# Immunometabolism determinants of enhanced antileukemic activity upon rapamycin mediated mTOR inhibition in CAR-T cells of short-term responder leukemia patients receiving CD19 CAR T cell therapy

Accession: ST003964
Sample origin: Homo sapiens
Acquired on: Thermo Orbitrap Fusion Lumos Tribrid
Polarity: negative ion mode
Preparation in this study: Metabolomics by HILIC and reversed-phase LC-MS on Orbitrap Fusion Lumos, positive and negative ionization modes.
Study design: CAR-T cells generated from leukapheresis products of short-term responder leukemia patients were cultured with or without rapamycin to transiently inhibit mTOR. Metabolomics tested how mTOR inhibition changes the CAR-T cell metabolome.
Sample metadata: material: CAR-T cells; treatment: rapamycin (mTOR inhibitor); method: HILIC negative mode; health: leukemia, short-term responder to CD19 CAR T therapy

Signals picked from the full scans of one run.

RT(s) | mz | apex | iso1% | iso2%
595 | 744.8547 | 1.2e5 | 20 | 58
595 | 128.9596 | 1.0e5 | - | -
595 | 632.8613 | 8.6e4 | 15 | 61
595 | 356.9413 | 7.4e4 | - | -
595 | 139.9757 | 5.1e4 | - | -
596 | 228.0643 | 1.0e5 | - | -
596 | 210.9626 | 6.8e4 | - | -
596 | 280.9655 | 5.3e4 | - | -
598 | 112.9225 | 1.3e5 | - | -
598 | 130.0874 | 3.4e5 | - | -
598 | 114.9206 | 5.3e4 | - | -
599 | 221.0307 | 3.1e5 | - | -
599 | 87.0088 | 2.5e5 | 6 | -
599 | 114.9363 | 8.2e4 | - | -
599 | 273.9786 | 6.7e4 | - | -
599 | 96.9763 | 1.8e5 | - | -
599 | 434.9480 | 9.3e4 | 12 | 22
600 | 102.0098 | 1.3e5 | - | -
600 | 328.9005 | 6.2e4 | - | -
600 | 101.0244 | 3.5e5 | - | -
600 | 159.9653 | 2.6e5 | - | -
600 | 132.9464 | 1.7e5 | - | -
601 | 123.9021 | 1.6e5 | - | -
601 | 336.9711 | 1.3e5 | - | -
601 | 125.8999 | 6.6e4 | - | -
601 | 466.8889 | 5.2e4 | - | -
601 | 181.0718 | 2.9e5 | - | -
603 | 87.0200 | 2.6e5 | - | -
603 | 162.9399 | 1.9e5 | - | -
603 | 238.9941 | 7.0e4 | - | -
603 | 368.9121 | 6.9e4 | - | -
605 | 160.0615 | 5.2e4 | - | -
605 | 236.9528 | 3.9e5 | - | -
605 | 100.9337 | 1.2e5 | - | -
605 | 314.9803 | 7.8e4 | - | -
605 | 115.9207 | 5.8e4 | - | -
605 | 201.0129 | 4.5e4 | - | -
606 | 116.0353 | 1.5e5 | - | -
606 | 135.9209 | 5.6e4 | - | -
606 | 158.9391 | 4.8e5 | - | -
606 | 330.9014 | 6.3e4 | - | -
606 | 159.9392 | 5.8e4 | - | -
607 | 177.0339 | 8.1e4 | - | -
607 | 144.9235 | 5.3e4 | - | -
609 | 155.0018 | 4.4e5 | - | -
609 | 260.0710 | 9.1e4 | - | -
609 | 196.9019 | 7.4e4 | - | -
609 | 270.9350 | 1.0e5 | - | -
610 | 286.9508 | 4.1e4 | - | -
610 | 210.9314 | 2.8e5 | - | -
610 | 217.0483 | 1.5e5 | - | -
610 | 250.9816 | 1.3e5 | - | -
610 | 116.0100 | 8.7e4 | - | -
610 | 119.9470 | 7.8e4 | - | -
610 | 173.0042 | 6.9e4 | - | -
610 | 252.9785 | 5.5e4 | - | -
610 | 219.0454 | 5.0e4 | - | -
610 | 134.8947 | 4.7e4 | - | -
610 | 244.0674 | 4.7e4 | - | -
610 | 192.9586 | 4.6e4 | - | -
611 | 148.0438 | 6.0e4 | - | -
611 | 132.8679 | 5.6e4 | - | -
611 | 194.9059 | 4.5e5 | - | -
611 | 117.9287 | 2.0e5 | - | -
611 | 256.9611 | 1.9e5 | - | -
611 | 114.9341 | 8.7e4 | - | -
612 | 272.8832 | 1.1e5 | - | -
612 | 218.0605 | 4.9e4 | - | -
612 | 99.9258 | 6.6e4 | - | -
612 | 114.0197 | 4.9e4 | - | -
613 | 96.9763 | 3.2e5 | - | -
613 | 195.9059 | 7.8e4 | - | -
614 | 155.0018 | 4.8e5 | 3 | -
614 | 349.0479 | 1.2e5 | - | -
614 | 115.0037 | 1.1e5 | - | -
614 | 100.0041 | 5.3e4 | - | -
614 | 334.9385 | 4.6e4 | - | -
615 | 129.0306 | 5.0e5 | 4 | -
615 | 173.9575 | 1.7e5 | - | -
615 | 233.9243 | 8.5e4 | - | -
615 | 302.9959 | 5.8e4 | - | -
616 | 235.9536 | 4.0e5 | - | -
616 | 86.0248 | 2.3e5 | - | -
616 | 292.8915 | 1.3e5 | - | -
616 | 237.9498 | 9.8e4 | - | -
616 | 214.0081 | 9.1e4 | - | -
616 | 310.9022 | 8.6e4 | - | -
616 | 221.0601 | 7.5e4 | - | -
616 | 211.0337 | 4.7e4 | - | -
616 | 156.9444 | 4.2e4 | - | -
616 | 263.9399 | 4.1e4 | - | -
616 | 115.0401 | 1.9e5 | - | -
616 | 278.0005 | 1.3e5 | - | -
616 | 195.0448 | 7.4e4 | - | -
617 | 286.9119 | 1.9e5 | - | -
617 | 333.0740 | 1.3e5 | 13 | -
617 | 234.9211 | 1.0e5 | - | -
617 | 236.9712 | 9.0e4 | - | -
617 | 288.9089 | 8.7e4 | - | -
617 | 209.9341 | 5.7e4 | - | -
617 | 118.9269 | 4.9e4 | - | -
618 | 101.0245 | 2.0e5 | - | -
618 | 313.9310 | 1.5e5 | - | -
618 | 292.9459 | 1.2e5 | - | -
618 | 96.9697 | 1.2e5 | - | -
618 | 214.9685 | 4.5e4 | - | -
618 | 211.0758 | 4.4e4 | - | -
618 | 201.0255 | 1.4e5 | 23 | -
618 | 78.9591 | 5.3e4 | - | -
619 | 269.0813 | 1.2e5 | 12 | -
619 | 114.9206 | 5.0e4 | - | -
620 | 239.9701 | 7.2e4 | - | -
620 | 218.0064 | 7.1e4 | - | -
620 | 239.9451 | 5.9e4 | - | -
620 | 96.9763 | 3.7e5 | - | -
620 | 154.9474 | 3.1e5 | - | -
620 | 101.0244 | 2.4e5 | - | -
620 | 234.9758 | 2.3e5 | - | -
620 | 314.9291 | 1.0e5 | - | -
620 | 270.9260 | 6.8e4 | - | -
620 | 191.0198 | 5.4e4 | - | -
620 | 99.9715 | 4.2e4 | - | -
621 | 82.0299 | 1.3e5 | - | -
621 | 226.0334 | 7.7e4 | - | -
621 | 229.0078 | 7.1e4 | - | -
621 | 311.1688 | 4.9e4 | - | -
622 | 219.9775 | 5.0e4 | - | -
622 | 254.9610 | 2.1e5 | - | -
622 | 157.0870 | 7.1e4 | - | -
623 | 274.0867 | 4.2e5 | 10 | 4
623 | 85.0044 | 3.9e5 | - | -
623 | 165.0193 | 2.5e5 | 10 | -
623 | 72.9931 | 1.3e5 | - | -
623 | 268.0676 | 4.7e4 | - | -
623 | 88.0040 | 2.9e5 | - | -
623 | 232.9789 | 2.7e5 | - | -
623 | 115.0401 | 2.0e5 | - | -
623 | 121.0295 | 1.8e5 | - | -
623 | 299.0060 | 1.1e5 | - | -
623 | 159.0663 | 1.0e5 | - | -
623 | 325.1844 | 5.9e4 | - | -
623 | 166.9837 | 5.0e4 | - | -
623 | 245.9931 | 4.2e4 | - | -
624 | 170.0071 | 2.0e5 | - | -
624 | 282.1111 | 1.9e5 | - | -
624 | 103.0037 | 1.7e5 | 13 | -
624 | 222.0989 | 1.5e5 | - | -
624 | 129.0558 | 1.5e5 | - | -
624 | 290.9688 | 1.1e5 | - | -
624 | 99.0087 | 1.0e5 | - | -
624 | 364.1143 | 8.1e4 | - | -
624 | 266.1335 | 5.4e4 | - | -
624 | 309.1709 | 5.3e4 | - | -
624 | 365.1920 | 4.6e4 | - | -
624 | 114.9203 | 4.4e4 | - | -
624 | 145.0506 | 4.3e5 | - | -
624 | 174.9540 | 3.0e5 | - | -
624 | 131.0350 | 1.8e5 | - | -
624 | 94.9807 | 1.8e5 | - | -
624 | 285.9998 | 1.7e5 | - | -
624 | 171.0663 | 1.6e5 | - | -
624 | 173.0819 | 7.3e4 | - | -
624 | 209.0795 | 7.3e4 | - | -
624 | 386.1052 | 7.1e4 | - | -
624 | 276.9428 | 6.0e4 | - | -
624 | 236.1054 | 5.8e4 | - | -
624 | 252.0101 | 5.4e4 | - | -
624 | 358.9460 | 5.1e4 | - | -
624 | 245.1030 | 4.3e4 | - | -
624 | 137.0244 | 4.2e4 | - | -
624 | 231.0874 | 4.2e4 | - | -
625 | 87.0088 | 4.6e5 | 5 | -
625 | 101.0244 | 4.0e5 | 6 | -
625 | 156.9972 | 3.5e5 | - | -
625 | 353.1024 | 2.9e5 | - | -
625 | 293.1759 | 2.9e5 | 18 | -
625 | 245.9837 | 1.4e5 | - | -
625 | 320.9971 | 1.1e5 | - | -
625 | 403.0003 | 9.7e4 | - | -
625 | 176.9495 | 8.6e4 | - | -
625 | 103.0401 | 8.3e4 | - | -
625 | 298.0860 | 7.6e4 | - | -
625 | 220.1098 | 7.2e4 | - | -
625 | 334.0134 | 6.8e4 | - | -
625 | 117.0557 | 6.5e4 | - | -
625 | 131.0714 | 6.2e4 | - | -
625 | 128.0353 | 6.1e4 | - | -
625 | 293.0491 | 6.0e4 | - | -
625 | 255.0721 | 4.8e4 | - | -
625 | 185.0819 | 4.7e4 | - | -
625 | 209.0995 | 4.1e5 | - | -
625 | 113.0244 | 3.9e5 | 6 | -
625 | 123.1157 | 2.9e5 | - | -
625 | 143.0348 | 2.5e5 | - | -
625 | 244.1461 | 2.5e5 | - | -
625 | 262.1565 | 1.9e5 | - | -
625 | 116.0717 | 1.8e5 | - | -
625 | 273.9786 | 1.5e5 | - | -
625 | 129.0193 | 7.7e4 | - | -
625 | 76.9700 | 6.3e4 | - | -
